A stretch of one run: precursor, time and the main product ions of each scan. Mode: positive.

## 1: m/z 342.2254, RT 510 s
324.1532=100
281.1517=45
325.1289=27
326.9500=11
323.1768=10
307.1992=10
296.1836=6
282.2251=4
267.2886=4
88.0796=4
91.0199=4
297.2685=4
225.1713=3

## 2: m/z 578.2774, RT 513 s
543.2371=100
561.2786=73
560.2178=49
497.2387=21
469.1622=15
265.1829=14
525.2173=13
569.1407=12
385.1086=11
515.2397=11
239.2024=9
569.9104=9
493.2161=8
534.2078=7
542.2795=6
393.2284=6
533.3520=6
443.1029=6
550.1667=5
321.3052=5
369.2146=5
487.1933=4
548.2899=4
237.2147=4
566.5091=4
437.3736=4
491.2508=4
266.2141=4
158.9490=3
518.2889=3
535.1440=3
303.2184=3
546.2607=3
549.4999=3
532.2632=3
503.5807=3

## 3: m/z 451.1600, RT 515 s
395.0800=100
433.1624=54
387.1737=48
394.0969=7
434.2041=6
331.1123=4

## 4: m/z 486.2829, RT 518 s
468.2279=100
469.2441=64
413.1650=28
352.1147=15
477.1784=14
336.2318=12
357.1571=12
450.1925=11
442.2240=10
477.9821=9
318.1425=8
440.2101=8
399.1592=7
451.1905=7
412.2635=7
395.1496=6
386.2972=6
207.0632=6
392.2704=6
372.1727=6
404.1101=5
388.2578=5
227.0486=5
426.4214=4
444.4636=4
410.2767=4
315.2699=4
119.1548=4
424.2728=4
339.1838=4
441.2404=4
408.2566=3
380.0511=3
455.3055=3
416.2121=3
411.1712=3

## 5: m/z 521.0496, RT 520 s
503.2533=100
504.1592=43
502.3132=27
512.0033=17
486.1871=13
465.2178=11
438.9883=9
485.2396=9
415.2130=8
477.2593=8
475.2112=7
491.3427=6
461.1809=6
512.8772=5
407.0488=5
478.2258=5
447.0446=5
479.9425=4
423.2917=4
479.2661=4
427.0576=4
460.2666=4
441.1642=4
484.2821=4
474.2508=4
387.0728=4
383.0772=3
385.1140=3
489.1442=3
359.0117=3
490.4009=3

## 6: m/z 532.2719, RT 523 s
515.2048=100
497.2057=62
453.1898=12
514.3257=8
441.1482=5
471.2117=5

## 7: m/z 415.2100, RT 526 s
119.0378=100
397.1415=35
295.0528=29
126.9584=9
398.1374=9
277.0371=8
132.9685=6
313.2278=5
203.1537=4
279.1367=4
91.0511=3
369.1262=3

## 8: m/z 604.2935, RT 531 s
569.2321=100
513.1737=57
587.2460=50
531.1315=14
586.3786=12
485.1485=11
469.2262=9
543.2537=7
487.3162=5
525.2903=5
265.2155=4
467.2239=4

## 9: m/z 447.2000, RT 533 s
119.0376=100
151.0175=41
429.1980=37
430.1570=20
279.0894=20
327.0217=18
431.0505=15
133.0043=14
413.2402=11
295.0574=10
309.0456=10
253.0417=7
251.0909=6
428.5219=6
401.2250=5
277.0606=5
438.0733=4
127.0035=4
121.0112=4
283.0598=4
391.2083=4
117.0249=4
148.9878=4
297.1599=4
311.0868=4
106.1117=3
336.1007=3
417.2659=3
307.0850=3
135.0834=3
403.2977=3
267.1047=3
387.2153=3

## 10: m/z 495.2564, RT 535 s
395.1985=100
477.2121=90
221.0387=29
377.1787=9
277.1029=7
439.1823=6
347.2001=6
478.1998=5
219.0147=4
327.1190=4
415.2317=4
201.0257=4

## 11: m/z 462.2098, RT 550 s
445.1591=100
444.1636=34
427.1506=8
453.0331=5
416.1500=4
418.2936=4

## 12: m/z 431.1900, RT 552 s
119.0406=100
413.1721=75
135.0192=62
281.1262=42
311.0965=20
320.1093=17
120.0227=17
280.1025=15
267.1157=14
319.0164=14
295.0805=13
133.0203=12
279.0767=12
343.1392=12
412.2007=9
320.9015=9
325.1548=8
126.9848=6
293.0757=6
414.1602=5
134.0239=5
121.0602=5
387.2371=4
277.1432=3
148.9774=3
297.0948=3

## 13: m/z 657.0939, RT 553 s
639.2363=100
565.0937=66
640.1917=34
638.5966=31
621.2601=22
622.2952=19
463.1403=13
505.1922=11
611.2868=11
535.0366=9
580.3142=8
290.0229=8
445.0819=8
337.0086=8
584.2918=8
597.1805=7
612.4130=7
601.2845=7
581.2626=7
626.3893=6
627.5007=6
645.3091=6
241.0610=6
583.2460=6
355.1046=6
400.0543=5
613.3466=5
610.2788=5
433.0401=5
543.3014=5
629.3616=5
327.2004=5
566.2227=4
648.2997=4
273.9941=4
195.9417=4

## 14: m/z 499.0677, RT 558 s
481.2533=100
480.2191=34
482.2662=24
405.0336=20
443.1920=18
347.1667=15
184.0226=12
289.1066=12
463.1880=11
175.0938=11
453.1715=9
221.1266=9
490.4362=7
303.1393=6
469.1799=6
255.1276=6
464.1408=5
455.1229=5
442.1824=5
393.1865=4
489.5263=4
226.0936=4
401.3079=4
273.0788=4
117.0288=3
348.2124=3
290.1376=3
353.2082=3
439.2347=3
467.1252=3
456.2528=3

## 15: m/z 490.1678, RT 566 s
473.1961=100
472.1672=33
444.1451=18
427.1393=10
340.0556=9
279.0596=9
455.2155=5
413.1592=5
132.9989=5
281.0707=4
409.1121=3

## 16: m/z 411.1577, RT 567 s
132.9884=100
393.2081=91
243.0524=74
293.1263=37
317.0794=28
261.0699=24
355.1317=22
237.0511=18
394.2317=13
277.1208=13
265.0958=12
111.0062=11
210.1307=9
305.0734=9
337.2175=7
196.1812=6
365.1504=5
383.2317=5
363.1874=5
375.2718=5
275.0809=4
211.0129=4
216.1620=4
267.0909=4
214.8928=3
105.0050=3
392.2604=3

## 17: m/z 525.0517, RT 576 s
507.2572=100
433.0443=53
506.2725=47
508.2032=40
479.2068=12
489.3021=12
469.1733=11
481.1892=9
465.2084=9
516.0577=9
478.2593=9
495.3260=8
497.2760=7
490.2613=7
451.1272=7
403.0623=6
413.2256=6
301.0919=6
453.1620=6
339.3296=6
315.1552=5
373.1456=5
435.3450=5
440.1919=5
329.1364=5
340.3181=4
341.1662=4
482.2796=4
281.2263=4
254.2727=4
425.1753=4
423.2643=4
437.2200=4
462.3611=4
493.3925=4
316.2387=3

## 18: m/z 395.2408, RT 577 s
221.1240=100
277.1549=36
339.1765=36
201.0653=15
377.2108=10
347.2113=9
295.1638=7
203.0985=6
83.0857=4
85.0530=4
175.1005=4
101.0660=4
239.1287=3

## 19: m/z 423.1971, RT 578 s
405.2272=100
323.1614=64
367.1371=55
404.3130=26
406.2422=26
294.0543=24
293.0535=23
201.0132=11
377.1961=10
261.1067=9
395.1549=8
387.1809=8
414.8687=7
210.1795=7
388.2754=5
414.2043=5
363.1142=5
349.1371=5
267.1898=5
353.2946=4
379.2464=4
391.0752=4
208.1450=3
317.1776=3
214.1604=3
329.1866=3

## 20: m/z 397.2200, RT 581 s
379.1891=100
265.1158=32
327.0933=29
341.1561=22
223.0830=20
355.1563=19
222.0885=18
185.0602=17
195.0708=17
279.1547=16
380.2070=16
369.1772=15
132.9982=13
173.1160=13
221.1402=13
361.1789=12
351.1296=11
119.0372=11
278.1523=8
353.2597=7
203.1461=7
247.1461=6
340.1467=6
201.0376=6
269.1642=6
349.2366=6
155.1432=5
210.1853=5
229.0705=5
226.1661=5
295.2382=4
277.2264=4
337.2265=4
283.1432=4
323.1632=4
311.2198=4

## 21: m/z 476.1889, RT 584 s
119.0480=100
430.2002=93
459.2380=67
458.2085=36
251.0996=32
413.1908=32
420.2191=27
399.1784=27
279.0972=23
356.0757=22
267.1057=19
441.2441=12
132.9865=9
297.0970=8
223.0970=8
180.0497=7
432.2103=7
338.0539=6
400.1554=6
419.3031=4
382.1959=4
457.2564=4
364.2302=4
263.1452=4
126.9734=4
135.0372=4
412.2933=4
440.1628=4
293.0312=4
295.1235=3
265.1071=3
395.2646=3
340.2439=3

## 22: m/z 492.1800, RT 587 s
475.2234=100
483.4035=98
474.3014=81
457.2242=26
476.0004=24
446.2644=18
473.6536=17
233.1426=17
135.0009=13
358.0780=13
234.1327=12
297.1595=11
429.1631=9
447.1750=8
436.2613=8
432.2856=8
398.1795=8
431.4414=7
119.0514=6
279.1877=6
462.2898=6
448.2859=6
456.3645=5
450.1933=5
445.3536=4
341.2129=4
411.2478=4
394.2174=4
235.1462=4
415.1727=4
340.2357=4
484.2682=4
342.1675=4
320.2765=4
449.2556=4
419.2307=4

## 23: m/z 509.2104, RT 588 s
492.1953=100
491.2911=60
381.1241=50
300.1913=30
474.1679=25
453.1791=21
463.1925=15
509.2139=14
422.2408=11
411.2527=8
490.4465=8
424.1728=6
465.2995=6
481.1924=6
429.2015=6
217.0889=5
297.1400=5
473.2481=5
449.2531=4
479.2532=4
477.2662=4
293.1208=4
237.0591=4
283.1880=4
382.1663=4
341.1695=3

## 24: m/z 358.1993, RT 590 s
191.0773=100
340.1106=35
341.0780=21
312.0884=17
341.9974=11
295.0803=10
269.0781=6
148.9976=6
323.1335=5
213.0344=3
277.0654=3

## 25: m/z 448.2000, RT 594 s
431.1887=100
430.2193=75
439.3563=37
413.1550=15
334.1214=14
432.0618=9
392.1080=8
429.2465=8
402.2744=8
372.1614=8
420.2604=5
412.1802=5
239.0832=5
393.0621=5
297.0950=4
309.1521=4
404.2890=3
359.1172=3
280.0973=3
209.0624=3

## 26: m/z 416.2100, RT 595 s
119.0630=100
295.0889=22
120.0372=19
126.9898=9
277.0622=8
296.0742=7
133.0203=5
91.0776=3
279.1078=3

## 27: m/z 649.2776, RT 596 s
558.1721=100
576.1609=94
530.1680=67
632.2837=66
614.2480=57
631.3648=52
512.1434=39
514.2101=31
567.8613=28
532.2101=24
588.2426=18
420.0551=16
630.6111=9
355.0914=9
613.3499=8
589.3827=6
603.3124=6
619.3292=5
559.3137=5
531.2408=5
476.1831=5
575.3113=5
339.1955=5
555.2063=4
543.1855=4
557.4814=4
607.3168=4
570.2940=4
577.1514=4
605.3392=3
593.1901=3
458.1794=3

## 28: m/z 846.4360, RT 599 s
415.2363=100
432.1809=65
661.6150=33
829.5662=18
828.6078=17
811.5637=9
647.2776=7
459.2533=7
586.7312=6
727.1746=6
801.4563=6
786.7766=6
771.3996=5
606.7441=5
416.3921=5
827.7564=5
430.2428=5
590.3489=5
800.2366=5
582.5917=5
783.5142=5
793.1694=4
649.2638=4
819.7386=4
765.1650=4
745.5690=4
529.3860=4
626.6235=4
728.3804=4
605.5396=4
462.6978=4
441.4337=4
422.2974=4
790.1907=4
556.2848=4
714.2755=4

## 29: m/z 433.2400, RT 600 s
416.2029=100
415.2051=53
135.0287=14
299.1227=14
320.9272=10
136.0795=9
119.0481=8
298.0959=8
322.9792=7
377.2141=6
236.0802=5
363.1982=5
387.1470=5
397.2663=5
405.2785=4
359.1896=4
424.8867=4
235.0156=4
120.0749=4
398.2397=4
279.1299=4
373.2367=3

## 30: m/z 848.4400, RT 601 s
831.4176=100
830.3331=79
663.5154=51
813.3455=47
649.6057=40
715.2365=20
785.4232=18
795.4067=16
747.5833=15
812.6542=14
767.4240=13
415.2541=13
417.1970=11
643.3495=9
416.1761=9
761.4879=9
749.5076=8
713.3380=8
789.5081=8
645.5493=7
804.4960=7
434.2311=7
821.4278=7
793.3015=7
755.2837=7
802.3998=6
803.4692=6
625.2939=6
769.5842=6
788.4708=6
792.2769=6
221.9751=6
697.5474=6
805.4118=6
701.3819=6
664.5169=6

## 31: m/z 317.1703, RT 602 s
299.1057=100
271.1344=41
279.1400=24
261.0513=16
289.1412=13
281.1235=8
257.1912=4
275.1757=4
300.1053=4
201.0612=4
197.1044=3
243.1391=3
211.1355=3
259.1624=3

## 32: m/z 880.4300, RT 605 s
665.2477=100
845.4716=57
450.2845=32
862.4398=24
863.4486=20
665.8918=14
844.5454=8
695.7038=7
445.0893=6
800.4943=5
836.5970=5
782.5498=5
734.5836=4
827.5095=4
834.4826=4
711.3282=4
631.3051=4
852.3407=4
659.4017=4
824.4603=3
793.5599=3
526.1052=3
539.3671=3
820.9393=3

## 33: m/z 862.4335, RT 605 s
844.4565=100
827.4464=88
845.4263=77
677.6288=54
695.4352=33
826.5207=14
431.2372=13
756.2892=9
691.2958=9
818.3823=9
659.4178=8
832.9203=8
798.2443=8
831.8878=8
753.3939=8
802.5618=8
651.5444=8
602.5580=8
761.5942=8
728.4325=7
791.3204=7
771.2383=7
625.2065=7
704.4109=7
808.8318=7
846.1705=6
717.3004=6
639.3617=6
284.1889=6
562.5013=6
733.1832=6
421.2807=6
768.4900=5
729.2832=5
605.4875=5
806.3114=5

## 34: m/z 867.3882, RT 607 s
437.1378=100
453.1709=85
849.3757=68
850.4459=32
832.3777=25
807.5369=16
607.5794=14
585.5983=14
682.5723=13
831.2798=8
283.1050=7
821.3799=6
776.3268=5
733.1763=5
837.3115=4
780.4792=4
804.0206=4
779.4429=4
814.4696=4
664.5351=3
769.5054=3
823.4172=3
731.1072=3
760.8365=3

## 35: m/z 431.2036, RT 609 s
135.0355=100
297.0717=78
413.1877=39
119.0395=30
279.0773=17
281.0954=12
280.1002=9
414.2056=4
133.0749=3

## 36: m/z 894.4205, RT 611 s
876.3463=100
877.4814=95
859.2974=56
850.7673=18
760.4369=16
709.7530=16
612.6025=13
803.3862=12
841.5109=12
807.7468=12
834.5103=12
774.5153=11
447.1430=11
860.1185=11
838.6152=10
848.3077=10
794.6098=9
611.5554=9
634.5601=9
652.4312=9
579.3910=8
818.4832=8
448.2810=8
743.4811=8
821.5513=8
679.4402=8
759.3811=7
849.2926=7
435.3655=7
799.4680=6
820.3581=6
862.3879=6
758.4030=6
851.9655=6
750.2173=6
781.0981=6

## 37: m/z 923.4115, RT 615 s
905.3696=100
663.5544=75
773.2383=56
906.4904=40
879.3396=27
887.3830=25
863.1848=22
877.3177=22
829.2839=20
888.3840=18
495.1364=18
760.4712=17
493.1791=11
643.2713=11
893.5559=11
867.2827=10
601.1571=10
511.2729=10
574.3057=9
340.1707=9
476.3257=8
891.3566=8
880.4343=8
702.4172=8
475.2765=8
681.5554=8
477.2660=8
771.6122=7
734.6075=7
759.5095=7
628.7919=7
636.1893=7
637.4980=7
774.4328=7
585.1559=7
625.3336=7

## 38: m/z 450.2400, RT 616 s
433.1971=100
432.2545=33
394.1212=14
415.1907=8
383.2513=8
431.2960=6
393.1805=5
386.9315=5
237.1127=5
379.1810=4
404.1725=4
380.1995=4
361.2648=4
299.1059=3

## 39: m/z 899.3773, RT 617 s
881.3922=100
639.4589=53
882.5906=44
855.4795=19
453.2303=18
853.4603=12
857.2128=11
714.4881=9
863.4520=9
826.3452=9
812.7778=9
843.4819=8
657.4180=7
603.5048=7
839.6459=7
713.4035=7
769.6584=7
728.3439=6
867.4570=6
786.4238=6
735.4434=6
808.4018=6
749.5243=5
521.7208=5
637.5474=5
487.4056=5
813.4421=5
862.4238=5
642.1253=5
619.2506=5
825.4647=5
737.5969=5
377.0686=5
785.3477=5
575.3745=4
793.3456=4

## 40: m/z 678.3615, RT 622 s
661.4152=100
493.2702=21
660.2877=15
678.3648=8
643.2274=7
184.0496=7

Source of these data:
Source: Homo sapiens
Mass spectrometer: LTQ Orbitrap Velos
Preparation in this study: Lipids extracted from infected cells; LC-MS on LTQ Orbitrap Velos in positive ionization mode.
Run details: time: 0 h post-infection; treatment: icSARS-CoV infection; dose: MOI 5; strain: 2B4; method: lipidomics, positive ionization, LTQ Orbitrap Velos; material: cells
Data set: Lipidomics charactarization of SARS infected 2B4 cells positive ionization
Keywords: proteomics
Repository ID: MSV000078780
